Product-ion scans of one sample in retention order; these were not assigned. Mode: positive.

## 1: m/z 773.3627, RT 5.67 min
{237.1297, 65}
{425.0568, 53}
{533.1108, 58}
{537.0068, 95}
{705.0616, 61}
{713.0510, 98}
{723.1609, 87}
{727.0988, 80}
{737.1306, 202}
{738.1929, 129}
{741.0710, 237}
{742.0790, 66}
{755.1132, 999}
{756.1541, 328}

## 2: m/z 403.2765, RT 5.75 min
{165.0425, 117}
{177.0552, 91}
{181.0334, 90}
{193.0384, 296}
{195.0372, 640}
{209.0441, 290}
{211.0295, 661}
{325.0462, 157}
{343.0179, 980}
{344.0190, 176}
{353.0466, 108}
{371.0260, 999}
{372.0009, 123}
{384.9993, 106}

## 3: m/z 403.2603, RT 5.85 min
{165.0576, 128}
{177.0414, 94}
{193.0696, 252}
{195.0362, 712}
{209.0218, 381}
{210.0406, 88}
{211.0232, 751}
{325.1029, 169}
{343.0449, 999}
{344.0154, 185}
{353.0361, 106}
{371.0456, 770}
{372.0458, 180}
{385.1081, 164}

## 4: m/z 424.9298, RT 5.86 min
{185.0072, 993}
{200.9555, 457}
{214.0284, 104}
{215.0029, 231}
{215.9928, 999}
{216.9279, 159}
{231.0043, 928}
{231.9856, 595}
{233.0016, 231}
{392.9704, 118}
{407.0066, 900}
{407.9934, 208}
{409.0554, 159}
{409.9689, 87}

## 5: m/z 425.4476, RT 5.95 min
{185.0153, 579}
{200.9707, 191}
{214.9831, 290}
{215.9925, 999}
{217.0338, 350}
{230.9950, 805}
{231.9787, 414}
{232.9821, 484}
{385.0677, 152}
{392.9733, 238}
{394.9781, 316}
{406.9944, 792}
{408.0301, 220}
{408.9943, 254}

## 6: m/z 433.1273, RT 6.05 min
{153.0482, 32}
{195.0438, 93}
{241.0329, 57}
{313.0220, 24}
{341.0305, 25}
{359.0225, 132}
{359.9944, 30}
{373.0508, 999}
{374.0987, 147}
{399.0041, 27}
{400.0125, 22}
{401.0421, 59}
{415.0387, 176}
{416.0524, 57}

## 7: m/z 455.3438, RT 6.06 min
{215.0056, 458}
{215.9853, 107}
{217.0256, 71}
{220.9726, 35}
{263.0226, 741}
{264.0230, 86}
{423.0234, 999}
{424.0329, 239}
{425.0709, 74}

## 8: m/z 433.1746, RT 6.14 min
{153.0547, 46}
{195.0332, 90}
{223.0166, 30}
{240.9944, 36}
{313.0815, 42}
{341.0208, 35}
{359.0367, 202}
{360.0412, 46}
{373.0800, 999}
{374.0792, 231}
{401.0232, 107}
{402.0833, 38}
{415.0331, 218}
{416.1091, 57}

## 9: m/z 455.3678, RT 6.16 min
{214.9929, 660}
{216.0161, 127}
{217.0350, 100}
{230.9556, 127}
{262.9991, 999}
{264.0180, 107}
{413.0114, 77}
{423.0428, 924}
{424.0467, 246}
{425.0442, 466}
{436.2201, 109}
{437.0447, 90}
{439.1718, 120}
{439.9426, 71}

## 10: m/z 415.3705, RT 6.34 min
{195.0449, 158}
{221.0505, 21}
{223.0285, 73}
{387.0697, 999}
{388.0434, 218}
{389.0857, 33}

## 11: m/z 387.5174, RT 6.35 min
{153.0804, 38}
{165.0539, 43}
{167.0805, 61}
{180.0066, 37}
{193.0017, 56}
{195.0545, 999}
{196.0221, 54}
{219.0410, 410}
{220.0191, 38}
{309.0169, 101}
{341.0428, 102}
{355.0948, 90}
{359.0417, 454}
{360.0552, 37}

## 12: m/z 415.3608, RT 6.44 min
{193.0429, 52}
{195.0430, 152}
{222.9883, 51}
{225.0459, 69}
{233.1165, 253}
{234.1251, 39}
{245.1086, 47}
{355.0164, 24}
{369.0494, 27}
{371.0674, 32}
{387.0600, 999}
{388.0514, 165}
{389.0329, 28}
{397.1232, 29}

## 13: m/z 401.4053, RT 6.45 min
{191.0078, 40}
{193.0337, 84}
{195.0213, 55}
{209.0281, 999}
{209.9974, 65}
{211.0283, 83}
{341.0470, 320}
{343.1206, 75}
{359.0511, 43}
{368.9871, 528}
{369.9879, 75}
{370.9945, 120}
{383.0429, 79}
{385.0288, 113}

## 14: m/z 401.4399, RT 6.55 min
{165.0838, 148}
{193.0631, 428}
{195.0459, 139}
{209.0136, 809}
{211.0424, 764}
{325.0435, 292}
{341.0445, 296}
{343.0353, 358}
{353.0020, 107}
{359.0649, 103}
{369.0244, 434}
{371.0559, 999}
{383.0129, 125}
{385.0462, 504}

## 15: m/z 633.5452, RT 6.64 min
{400.0280, 306}
{401.0447, 327}
{423.0307, 240}
{424.0476, 415}
{425.0695, 230}
{439.0374, 191}
{441.0651, 999}
{442.0084, 190}
{562.0554, 244}
{591.1133, 182}
{601.0341, 250}
{615.1011, 664}
{616.1409, 170}
{617.0646, 293}

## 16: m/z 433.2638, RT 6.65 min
{313.0970, 47}
{345.0522, 29}
{359.0337, 999}
{360.0620, 241}
{373.0773, 324}
{374.1015, 67}
{387.1277, 28}
{390.3552, 40}
{391.0051, 312}
{391.3438, 74}
{391.9450, 69}
{401.0392, 72}
{415.0791, 374}
{416.0557, 96}

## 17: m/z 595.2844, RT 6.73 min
{195.0453, 364}
{209.0357, 377}
{369.0545, 559}
{385.0885, 223}
{387.0662, 999}
{388.0372, 190}
{401.0350, 778}
{403.0440, 305}
{535.0366, 359}
{546.9897, 203}
{563.0051, 180}
{577.0730, 623}
{578.0723, 245}
{579.0466, 217}

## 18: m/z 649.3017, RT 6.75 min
{407.9884, 43}
{423.0033, 999}
{424.0502, 977}
{425.0371, 365}
{427.1082, 47}
{455.8902, 77}
{456.9665, 59}
{458.0321, 56}
{617.0017, 291}
{618.0783, 37}
{619.1355, 38}
{629.9981, 48}
{631.0200, 52}
{633.0172, 58}

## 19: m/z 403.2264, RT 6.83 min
{193.0430, 82}
{195.0807, 411}
{208.0782, 162}
{209.0271, 890}
{210.0531, 104}
{211.0381, 99}
{325.0702, 72}
{343.0677, 270}
{344.0641, 54}
{361.0609, 64}
{371.0521, 999}
{372.0505, 190}
{385.0511, 178}
{386.0251, 41}

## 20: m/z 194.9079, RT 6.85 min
{147.2116, 599}
{151.0697, 999}
{164.9274, 427}

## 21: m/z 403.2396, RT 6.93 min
{193.0504, 27}
{193.9387, 24}
{195.0315, 457}
{195.9751, 27}
{208.0587, 110}
{209.0245, 999}
{210.0091, 99}
{210.9842, 31}
{343.0324, 38}
{361.0515, 54}
{371.0888, 46}
{372.0751, 23}
{384.9833, 59}
{385.9654, 24}

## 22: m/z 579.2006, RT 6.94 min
{345.0215, 179}
{357.0500, 344}
{358.0862, 89}
{369.1072, 133}
{385.0142, 999}
{385.9950, 288}
{387.0186, 946}
{388.0237, 244}
{519.0459, 212}
{537.0659, 266}
{547.0255, 236}
{561.0536, 385}
{562.0668, 156}
{563.1143, 145}

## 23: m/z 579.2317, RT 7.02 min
{369.1007, 312}
{371.0881, 165}
{385.0704, 225}
{387.0731, 251}
{397.0333, 192}
{519.1263, 117}
{529.0992, 176}
{535.0470, 151}
{537.0864, 330}
{543.0770, 100}
{547.0587, 199}
{551.0798, 122}
{561.0419, 999}
{562.0701, 359}

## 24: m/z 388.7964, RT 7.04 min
{179.0882, 58}
{194.0748, 45}
{195.0367, 494}
{196.0649, 53}
{313.0590, 350}
{327.1394, 44}
{339.0595, 368}
{345.0429, 82}
{355.0244, 81}
{357.0485, 221}
{369.0706, 75}
{371.0716, 999}
{372.1175, 45}
{373.0663, 154}

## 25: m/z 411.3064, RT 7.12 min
{184.9955, 93}
{200.9882, 59}
{215.0241, 847}
{216.0208, 447}
{217.0182, 459}
{217.9865, 41}
{219.0368, 59}
{379.0409, 999}
{380.0814, 268}
{381.0116, 130}
{382.0989, 47}
{392.1775, 28}
{396.0676, 80}

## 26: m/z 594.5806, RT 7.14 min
{237.0586, 130}
{359.0124, 281}
{385.0639, 338}
{399.0797, 138}
{401.0305, 407}
{533.0358, 247}
{551.0492, 999}
{552.0474, 293}
{553.0051, 108}
{565.0450, 248}
{575.0383, 958}
{576.0382, 324}
{577.0518, 438}
{578.0876, 102}

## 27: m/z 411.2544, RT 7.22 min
{185.0094, 162}
{186.0103, 34}
{200.9771, 83}
{214.9684, 866}
{215.9916, 447}
{217.0284, 458}
{218.0299, 112}
{219.0381, 31}
{379.0407, 999}
{380.0199, 248}
{381.0085, 56}
{383.0673, 44}
{393.1236, 32}
{396.0298, 33}

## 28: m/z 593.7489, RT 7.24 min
{359.0662, 209}
{385.0407, 344}
{399.0693, 275}
{401.0830, 999}
{439.0862, 216}
{533.0327, 219}
{535.0582, 284}
{545.0259, 483}
{551.0449, 830}
{563.0198, 211}
{565.0347, 213}
{575.0547, 810}
{576.0518, 335}
{577.0518, 752}

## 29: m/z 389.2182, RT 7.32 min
{195.0656, 432}
{196.0830, 45}
{197.0557, 239}
{311.0734, 150}
{312.1072, 31}
{315.0059, 38}
{329.0677, 865}
{330.0888, 187}
{339.0316, 89}
{357.0482, 939}
{358.0765, 178}
{371.0939, 999}
{372.0954, 194}
{373.1052, 38}

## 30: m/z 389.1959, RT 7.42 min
{177.0545, 69}
{195.0361, 999}
{196.0380, 146}
{197.0749, 185}
{329.0707, 513}
{330.0792, 151}
{339.0650, 124}
{345.1063, 86}
{355.0374, 141}
{357.0542, 780}
{358.0222, 122}
{369.0620, 64}
{371.0662, 856}
{372.0847, 228}

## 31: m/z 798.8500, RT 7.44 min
{411.0575, 999}
{589.0555, 134}
{591.0282, 57}
{604.9946, 132}
{605.9844, 62}
{607.0009, 68}
{739.0809, 56}
{748.9635, 53}
{757.1082, 46}
{765.0835, 64}
{767.0660, 105}
{779.1049, 176}
{780.0721, 59}
{781.0820, 255}

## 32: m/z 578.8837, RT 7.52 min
{355.0369, 133}
{367.0327, 105}
{383.0449, 116}
{384.0320, 126}
{385.0588, 999}
{386.0752, 202}
{387.0530, 306}
{537.0245, 139}
{545.0219, 235}
{547.0647, 96}
{559.0897, 280}
{560.0875, 85}
{561.0817, 213}
{562.1021, 92}

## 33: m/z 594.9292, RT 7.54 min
{195.0432, 240}
{385.0260, 248}
{387.0774, 458}
{399.0125, 229}
{401.0693, 676}
{403.0643, 344}
{521.0874, 272}
{545.0843, 479}
{551.0168, 400}
{563.0606, 217}
{575.0360, 942}
{576.0488, 219}
{577.0355, 999}
{578.0522, 347}

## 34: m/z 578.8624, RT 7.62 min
{343.0546, 328}
{369.1096, 323}
{385.0501, 988}
{386.1027, 218}
{387.0828, 836}
{399.0803, 204}
{519.0853, 366}
{529.0518, 376}
{537.0903, 262}
{545.0599, 205}
{547.0771, 536}
{559.0633, 263}
{561.0384, 999}
{562.0443, 355}

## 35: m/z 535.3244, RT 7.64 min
{327.0399, 235}
{341.0253, 442}
{342.0115, 335}
{343.0277, 999}
{344.0533, 256}
{345.0692, 254}
{385.0923, 295}
{423.0249, 679}
{491.0477, 391}
{503.0146, 244}
{505.0786, 334}
{517.1138, 687}
{518.0527, 365}
{519.0687, 458}

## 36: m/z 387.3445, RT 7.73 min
{165.0231, 79}
{177.0118, 41}
{180.0406, 36}
{193.0356, 118}
{195.0210, 999}
{196.0393, 95}
{291.0906, 35}
{309.1575, 67}
{343.0692, 33}
{345.0764, 50}
{352.2782, 47}
{355.0652, 120}
{369.0731, 106}
{370.1482, 48}

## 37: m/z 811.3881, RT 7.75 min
{409.0247, 88}
{423.0245, 74}
{424.0325, 54}
{425.0789, 999}
{426.0563, 235}
{600.9860, 41}
{617.0295, 97}
{618.0687, 37}
{619.0304, 196}
{620.0482, 69}
{779.1100, 50}
{791.0622, 52}
{793.1445, 38}
{795.0971, 42}

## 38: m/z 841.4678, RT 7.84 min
{407.0424, 128}
{423.0492, 999}
{424.0482, 786}
{425.0563, 368}
{426.0316, 43}
{439.0486, 34}
{614.9926, 41}
{617.0197, 79}
{647.0190, 103}
{649.0180, 190}
{650.0174, 47}
{809.0889, 280}
{810.0848, 109}
{823.0432, 36}

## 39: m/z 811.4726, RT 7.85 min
{408.9711, 94}
{423.0687, 338}
{424.0591, 350}
{425.0887, 999}
{426.0630, 228}
{557.0487, 184}
{601.0895, 95}
{617.0295, 482}
{618.0339, 199}
{619.0394, 811}
{620.0770, 222}
{779.0759, 338}
{791.1365, 130}
{793.0624, 193}

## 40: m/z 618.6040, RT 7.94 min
{215.0034, 206}
{216.0103, 373}
{366.0340, 179}
{390.0278, 155}
{408.0412, 283}
{409.0353, 428}
{423.0592, 231}
{424.0542, 160}
{425.0603, 999}
{426.0396, 164}
{427.0768, 875}
{589.0298, 152}
{601.0298, 415}
{602.0402, 239}

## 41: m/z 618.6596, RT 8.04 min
{216.0417, 121}
{379.0472, 102}
{396.1313, 100}
{409.1022, 177}
{413.0617, 280}
{425.0703, 999}
{426.0360, 167}
{427.0786, 341}
{573.0333, 280}
{574.0586, 184}
{589.0640, 231}
{599.1875, 141}
{601.0438, 244}
{604.0512, 414}

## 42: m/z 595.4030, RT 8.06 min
{195.0577, 260}
{209.0319, 245}
{355.0799, 131}
{369.0307, 72}
{387.0984, 512}
{388.0686, 76}
{401.0583, 999}
{402.0405, 261}
{403.0269, 91}
{535.0751, 144}
{563.1071, 133}
{564.0318, 64}
{577.0251, 419}
{578.0173, 103}

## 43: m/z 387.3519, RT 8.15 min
{153.0593, 73}
{163.0060, 34}
{165.0484, 35}
{177.0816, 46}
{193.0617, 45}
{195.0465, 999}
{196.0665, 118}
{327.0150, 52}
{344.9772, 34}
{355.0208, 139}
{356.1128, 22}
{368.1718, 48}
{369.0670, 75}
{370.0459, 63}

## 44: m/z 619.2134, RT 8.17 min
{365.1800, 47}
{387.0415, 159}
{409.0542, 44}
{423.1111, 44}
{425.0548, 999}
{426.0407, 220}
{427.1042, 239}
{560.9608, 42}
{587.0118, 62}
{588.9996, 42}
{601.0128, 72}
{602.0847, 62}
{603.0247, 95}
{604.0360, 77}

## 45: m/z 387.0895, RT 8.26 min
{153.0665, 97}
{165.0944, 36}
{177.0294, 39}
{193.0639, 115}
{195.0298, 999}
{196.0492, 123}
{233.0838, 357}
{234.1365, 55}
{245.1097, 38}
{327.0780, 34}
{341.0955, 34}
{343.1173, 41}
{355.0334, 180}
{369.0659, 158}

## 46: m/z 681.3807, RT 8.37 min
{295.1105, 330}
{409.0612, 149}
{410.0300, 45}
{425.0389, 253}
{426.0457, 107}
{471.1575, 78}
{487.2262, 90}
{489.1685, 999}
{490.1787, 241}
{649.1284, 150}
{663.1765, 313}
{664.1586, 112}
{665.2144, 40}
{679.4302, 76}

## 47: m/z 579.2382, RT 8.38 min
{195.0434, 130}
{345.0906, 99}
{384.0935, 93}
{385.0158, 818}
{386.0314, 292}
{387.0459, 999}
{388.0392, 144}
{519.0747, 272}
{521.1218, 89}
{529.0734, 87}
{537.0218, 96}
{547.0385, 250}
{561.0723, 336}
{562.1183, 136}

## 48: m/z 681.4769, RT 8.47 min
{215.0310, 47}
{293.0689, 79}
{295.1263, 604}
{296.0958, 86}
{409.0328, 353}
{410.0188, 49}
{471.1640, 120}
{487.0988, 144}
{489.1501, 999}
{490.1738, 230}
{565.0601, 71}
{649.0733, 82}
{663.1445, 441}
{664.1441, 201}

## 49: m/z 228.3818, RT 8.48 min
{114.0137, 649}
{123.0603, 500}
{167.0531, 613}
{168.9838, 563}
{171.0532, 752}
{183.1201, 909}
{186.0621, 612}
{186.8455, 999}
{195.0843, 695}
{199.0446, 692}
{208.1212, 609}
{208.8739, 612}
{211.7818, 758}
{225.9267, 735}

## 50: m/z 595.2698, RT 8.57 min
{195.0714, 130}
{209.0088, 460}
{369.0793, 82}
{387.0660, 999}
{388.0345, 208}
{401.0573, 522}
{402.0416, 81}
{403.0547, 121}
{521.0686, 74}
{535.0338, 104}
{563.0013, 145}
{576.0557, 80}
{577.0330, 348}
{578.0754, 116}

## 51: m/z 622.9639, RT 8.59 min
{215.0084, 278}
{216.0487, 168}
{237.1147, 236}
{409.0275, 405}
{425.0474, 156}
{427.0628, 797}
{428.0572, 205}
{429.0953, 999}
{430.1266, 217}
{431.1942, 810}
{432.1347, 263}
{603.0427, 299}
{605.1441, 839}
{606.1250, 324}

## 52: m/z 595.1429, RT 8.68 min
{195.0471, 213}
{209.0415, 405}
{369.0652, 88}
{387.0586, 999}
{388.0757, 119}
{401.0526, 683}
{402.0555, 168}
{403.0518, 199}
{521.1111, 98}
{535.1078, 170}
{563.0740, 111}
{575.0657, 104}
{577.0278, 547}
{578.0344, 166}

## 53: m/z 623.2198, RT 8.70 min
{215.0005, 317}
{216.0518, 159}
{237.0925, 149}
{387.0768, 176}
{409.0293, 659}
{410.0494, 182}
{427.0447, 154}
{429.0585, 155}
{431.1570, 999}
{432.2109, 193}
{591.1879, 163}
{604.1249, 159}
{605.1702, 870}
{606.1027, 330}

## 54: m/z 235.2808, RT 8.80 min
{131.0878, 165}
{135.0282, 79}
{159.1080, 396}
{160.0690, 85}
{163.1261, 126}
{173.0979, 310}
{175.0173, 157}
{176.1662, 88}
{189.0692, 982}
{191.1011, 792}
{192.0569, 95}
{193.0577, 341}
{217.0133, 999}
{220.0228, 71}

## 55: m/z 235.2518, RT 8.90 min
{131.0423, 170}
{135.1467, 67}
{158.1122, 68}
{159.0821, 354}
{163.0654, 67}
{165.0897, 157}
{173.0925, 210}
{189.0804, 689}
{191.0847, 381}
{192.0865, 159}
{193.0286, 175}
{202.0220, 113}
{206.1156, 82}
{217.0716, 999}

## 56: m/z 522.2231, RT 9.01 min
{424.1945, 22}
{463.0652, 48}
{464.1007, 49}
{465.0733, 35}
{479.0500, 117}
{480.0387, 38}
{488.9948, 21}
{492.0883, 21}
{506.1279, 26}
{507.0042, 999}
{508.0373, 314}
{508.9714, 57}

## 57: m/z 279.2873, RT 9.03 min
{121.0838, 43}
{182.2092, 46}
{196.0624, 60}
{207.1645, 85}
{223.0455, 999}
{224.0449, 46}
{232.9634, 57}
{234.0216, 54}
{235.2408, 82}
{241.1157, 76}
{248.0612, 314}
{249.0634, 120}
{260.1783, 119}
{261.0560, 140}

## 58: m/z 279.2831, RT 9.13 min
{177.1864, 213}
{180.9705, 168}
{201.2401, 114}
{206.2094, 119}
{207.9769, 269}
{217.1465, 103}
{223.0585, 999}
{224.1684, 151}
{237.0218, 539}
{243.1828, 241}
{245.1470, 175}
{256.2408, 215}
{259.1521, 459}
{261.1388, 309}

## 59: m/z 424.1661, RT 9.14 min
{152.0510, 672}
{153.0626, 350}
{181.0495, 220}
{265.0514, 197}
{266.0726, 195}
{293.1106, 655}
{294.1332, 999}
{295.1169, 398}
{296.1235, 532}
{335.1084, 172}
{336.1735, 639}
{362.1649, 667}
{406.1422, 237}
{407.2776, 220}

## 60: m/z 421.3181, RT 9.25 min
{152.0275, 949}
{180.0703, 221}
{181.0542, 90}
{235.0771, 181}
{238.0140, 97}
{265.0489, 234}
{277.1699, 102}
{293.1067, 999}
{294.1422, 230}
{295.0906, 465}
{335.1524, 545}
{336.1766, 76}
{361.1765, 317}
{362.2021, 82}

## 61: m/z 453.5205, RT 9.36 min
{175.1234, 999}
{176.1259, 163}
{217.0540, 737}
{218.0734, 66}
{258.9949, 115}
{293.1665, 87}
{391.1809, 90}
{393.1508, 83}
{407.1515, 104}
{418.3374, 63}
{431.3955, 64}
{434.1650, 95}
{436.0914, 64}
{437.1195, 96}

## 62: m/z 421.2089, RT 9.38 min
{152.0387, 534}
{180.0530, 107}
{181.0490, 105}
{193.0546, 106}
{265.0711, 185}
{293.0959, 999}
{295.0910, 450}
{335.1241, 210}
{359.2056, 122}
{361.1852, 523}
{376.0140, 112}
{401.1303, 168}
{402.1685, 167}
{403.1616, 149}

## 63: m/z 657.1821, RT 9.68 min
{215.0173, 32}
{216.0456, 23}
{387.0829, 64}
{409.0379, 152}
{410.0549, 22}
{425.0416, 999}
{426.0467, 193}
{427.0080, 78}
{428.0411, 21}
{524.9405, 32}
{538.9810, 54}
{553.0680, 27}

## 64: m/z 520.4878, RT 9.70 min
{184.0540, 999}
{185.0801, 162}
{315.1458, 363}
{365.1009, 748}
{376.0866, 119}
{422.2068, 120}
{459.1633, 190}
{487.1498, 216}
{488.2089, 130}
{501.1427, 184}
{502.2840, 932}
{503.3260, 429}
{504.1737, 253}
{507.0087, 708}

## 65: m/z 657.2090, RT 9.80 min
{215.9848, 25}
{387.0800, 37}
{388.0498, 22}
{409.0520, 101}
{410.0349, 20}
{425.0697, 999}
{426.0606, 185}
{427.0420, 87}
{428.0919, 26}
{539.0531, 60}
{553.0315, 53}

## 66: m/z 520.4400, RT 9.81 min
{184.0456, 349}
{295.0948, 61}
{296.1956, 48}
{335.2156, 40}
{457.1598, 39}
{463.1146, 43}
{479.2151, 45}
{501.2249, 39}
{502.3340, 999}
{503.3135, 230}
{504.2672, 72}
{505.0939, 46}
{506.9578, 143}
{510.2234, 57}

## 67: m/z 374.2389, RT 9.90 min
{144.0780, 75}
{229.1443, 85}
{231.1687, 84}
{243.1402, 109}
{257.1355, 137}
{271.1603, 259}
{281.2026, 236}
{286.1345, 132}
{299.1497, 999}
{300.1461, 167}
{354.2291, 369}
{355.2331, 186}
{356.2042, 785}
{357.2291, 141}

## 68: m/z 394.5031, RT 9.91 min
{162.0027, 394}
{164.0020, 129}
{180.0202, 999}
{217.0844, 100}
{227.1405, 230}
{239.1315, 101}
{251.1806, 117}
{277.1841, 334}
{283.2224, 123}
{321.1821, 383}
{339.1783, 181}
{376.2399, 717}
{377.2229, 308}
{385.0530, 118}

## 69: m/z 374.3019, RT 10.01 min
{144.1274, 73}
{175.1612, 79}
{229.1487, 61}
{243.1598, 100}
{257.1908, 183}
{271.2342, 161}
{272.1916, 53}
{273.1977, 75}
{281.1943, 103}
{286.2516, 53}
{299.1783, 999}
{300.1712, 183}
{356.2165, 410}
{357.2450, 118}

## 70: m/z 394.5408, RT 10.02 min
{161.9431, 163}
{164.1121, 144}
{166.0227, 176}
{179.9745, 455}
{256.2724, 110}
{283.1310, 114}
{321.1075, 999}
{333.1688, 107}
{339.1660, 136}
{359.1185, 115}
{371.8038, 111}
{376.2349, 542}
{377.2515, 316}
{378.1471, 98}

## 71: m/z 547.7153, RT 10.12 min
{277.1378, 384}
{293.0574, 405}
{295.1180, 862}
{373.2017, 128}
{433.2067, 329}
{487.1712, 122}
{489.3257, 126}
{501.9719, 104}
{515.1310, 179}
{517.2174, 193}
{528.1726, 999}
{529.1765, 414}
{530.1753, 121}
{531.2282, 665}

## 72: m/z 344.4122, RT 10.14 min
{102.1022, 86}
{120.1054, 156}
{184.2308, 492}
{185.2213, 87}
{186.2068, 999}
{187.2102, 165}
{202.2040, 139}
{240.2152, 209}
{244.9631, 58}
{297.1649, 59}
{321.2199, 61}
{325.1448, 246}
{325.9635, 76}
{342.3309, 247}

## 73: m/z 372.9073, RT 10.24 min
{201.1225, 69}
{215.1617, 163}
{239.1462, 97}
{257.1431, 82}
{299.1664, 178}
{309.2697, 67}
{327.2581, 45}
{336.2016, 88}
{337.2115, 229}
{338.1757, 57}
{353.3560, 73}
{354.2001, 999}
{355.1966, 421}
{356.2111, 111}

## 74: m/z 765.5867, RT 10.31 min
{378.2477, 232}
{394.1994, 999}
{398.2015, 119}
{666.2713, 117}
{691.3154, 192}
{727.3455, 170}
{728.4099, 131}
{729.4330, 132}
{730.3824, 129}
{745.3916, 375}
{746.3062, 272}
{747.1583, 190}
{748.2983, 131}
{763.4608, 150}

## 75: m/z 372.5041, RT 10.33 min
{215.1457, 101}
{220.9827, 82}
{240.1656, 91}
{292.2269, 93}
{298.1544, 179}
{299.1918, 87}
{312.1445, 247}
{326.2728, 107}
{335.1975, 145}
{337.1875, 109}
{340.2106, 82}
{353.2263, 474}
{354.2224, 999}
{355.2281, 371}

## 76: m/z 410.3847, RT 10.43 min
{152.0092, 897}
{180.0032, 643}
{321.1135, 454}
{328.0846, 613}
{338.1519, 986}
{342.9037, 475}
{351.2029, 967}
{352.1955, 806}
{355.3346, 999}
{356.2527, 482}
{377.2039, 546}
{380.1078, 977}
{390.9016, 670}
{393.2062, 532}

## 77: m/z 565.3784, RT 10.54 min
{293.0891, 368}
{294.1209, 42}
{295.1047, 321}
{311.1097, 60}
{349.0776, 98}
{445.2563, 625}
{446.2311, 173}
{504.1753, 41}
{505.2407, 999}
{506.2122, 243}
{507.3215, 47}
{546.2344, 246}
{547.2397, 190}
{548.2379, 57}

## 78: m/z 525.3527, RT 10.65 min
{152.0337, 456}
{180.0418, 94}
{181.1017, 97}
{195.0533, 67}
{235.1088, 110}
{277.1119, 80}
{293.0916, 999}
{294.0894, 173}
{295.1190, 108}
{337.1165, 185}
{363.1793, 148}
{407.1727, 727}
{408.1510, 196}
{421.1367, 110}

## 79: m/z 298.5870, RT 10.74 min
{151.1344, 38}
{169.1455, 173}
{183.0841, 749}
{210.8031, 465}
{224.0833, 411}
{239.0843, 863}
{242.9282, 373}
{244.0845, 402}
{261.1354, 24}
{275.8010, 208}
{279.1235, 999}
{279.9642, 878}
{280.1175, 268}
{281.1675, 635}

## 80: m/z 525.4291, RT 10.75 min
{152.0175, 353}
{179.9929, 115}
{181.1233, 143}
{235.0928, 138}
{293.0883, 999}
{294.0793, 220}
{295.0892, 211}
{337.1056, 187}
{361.1704, 149}
{363.2025, 119}
{393.1898, 178}
{394.0933, 63}
{407.1446, 208}
{421.1861, 207}

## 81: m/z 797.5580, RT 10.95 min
{394.2350, 92}
{408.2449, 350}
{409.2374, 112}
{410.1896, 999}
{411.2158, 162}
{425.0078, 23}
{764.2910, 32}
{778.2726, 26}
{779.3589, 27}
{795.5012, 191}

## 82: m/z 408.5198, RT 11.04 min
{146.0680, 98}
{148.0613, 60}
{178.0357, 477}
{220.0819, 43}
{258.1244, 52}
{266.0990, 46}
{280.1731, 48}
{319.1010, 83}
{361.1738, 48}
{376.1957, 999}
{377.1751, 358}
{378.1818, 59}
{388.2777, 61}
{390.2480, 47}

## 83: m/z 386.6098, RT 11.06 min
{203.1996, 36}
{239.1634, 60}
{257.1674, 33}
{319.1391, 23}
{336.2494, 74}
{354.1994, 514}
{355.2540, 102}
{368.2182, 999}
{369.2193, 243}

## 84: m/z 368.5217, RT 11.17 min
{169.1595, 98}
{201.1547, 373}
{223.1132, 124}
{239.1891, 999}
{240.1136, 196}
{241.1334, 313}
{291.1086, 155}
{292.2206, 113}
{318.1085, 162}
{319.1605, 220}
{320.1652, 157}
{336.1732, 362}
{337.1290, 87}
{350.1934, 107}

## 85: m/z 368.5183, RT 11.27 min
{168.1070, 184}
{201.1383, 298}
{223.1268, 145}
{239.1383, 999}
{240.1705, 165}
{241.2127, 243}
{291.1929, 175}
{293.1747, 166}
{298.1456, 89}
{318.1898, 220}
{319.1812, 354}
{336.2240, 483}
{337.2068, 150}
{351.1822, 102}

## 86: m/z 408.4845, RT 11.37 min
{145.9927, 76}
{148.0720, 73}
{178.0316, 446}
{188.1055, 37}
{220.0567, 42}
{279.1955, 33}
{348.0923, 33}
{361.2756, 62}
{365.1663, 30}
{376.2073, 999}
{377.1667, 317}
{378.1393, 70}
{381.1473, 44}
{390.2754, 29}

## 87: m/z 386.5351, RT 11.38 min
{203.1796, 21}
{239.1918, 64}
{298.1726, 21}
{326.3140, 27}
{336.1888, 105}
{337.1735, 33}
{342.1862, 40}
{352.2382, 70}
{354.2214, 699}
{355.2413, 147}
{358.1978, 25}
{368.2452, 999}
{369.2271, 216}
{370.1954, 373}

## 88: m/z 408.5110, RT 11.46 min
{145.9662, 56}
{148.0133, 59}
{148.9384, 48}
{177.9932, 460}
{220.1582, 54}
{258.1239, 67}
{280.1501, 56}
{320.2044, 50}
{361.1400, 69}
{376.2104, 999}
{377.1888, 335}
{378.1741, 76}
{381.2468, 55}
{390.2106, 66}

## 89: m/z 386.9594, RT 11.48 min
{195.0282, 23}
{201.1489, 30}
{239.1700, 33}
{326.3111, 30}
{327.2797, 21}
{336.1922, 69}
{337.2057, 34}
{352.2337, 35}
{354.2297, 672}
{355.1592, 198}
{368.2265, 999}
{369.2384, 229}
{370.2428, 192}

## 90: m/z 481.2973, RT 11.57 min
{152.0328, 620}
{180.0416, 112}
{181.1029, 112}
{235.1019, 62}
{266.1786, 43}
{293.1032, 794}
{293.8685, 61}
{294.1031, 136}
{295.1176, 139}
{363.0972, 42}
{407.2130, 345}
{408.1321, 70}
{421.1605, 999}
{422.1804, 148}

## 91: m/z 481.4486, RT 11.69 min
{152.0459, 999}
{180.0577, 277}
{181.0831, 391}
{235.1301, 229}
{277.1382, 154}
{283.1575, 357}
{293.1102, 910}
{294.0569, 456}
{295.1283, 271}
{353.2251, 161}
{393.1222, 264}
{421.1971, 467}
{465.1246, 151}
{465.3647, 213}

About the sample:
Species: Fungi
Instrument: amaZon X
Study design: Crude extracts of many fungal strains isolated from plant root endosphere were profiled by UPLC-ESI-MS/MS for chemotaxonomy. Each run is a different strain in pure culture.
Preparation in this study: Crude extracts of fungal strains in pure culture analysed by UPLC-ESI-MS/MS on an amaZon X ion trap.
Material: crude extract of pure fungal culture
Method: UPLC-ESI-MS/MS, amaZon X
Setting: root endosphere isolate
Title: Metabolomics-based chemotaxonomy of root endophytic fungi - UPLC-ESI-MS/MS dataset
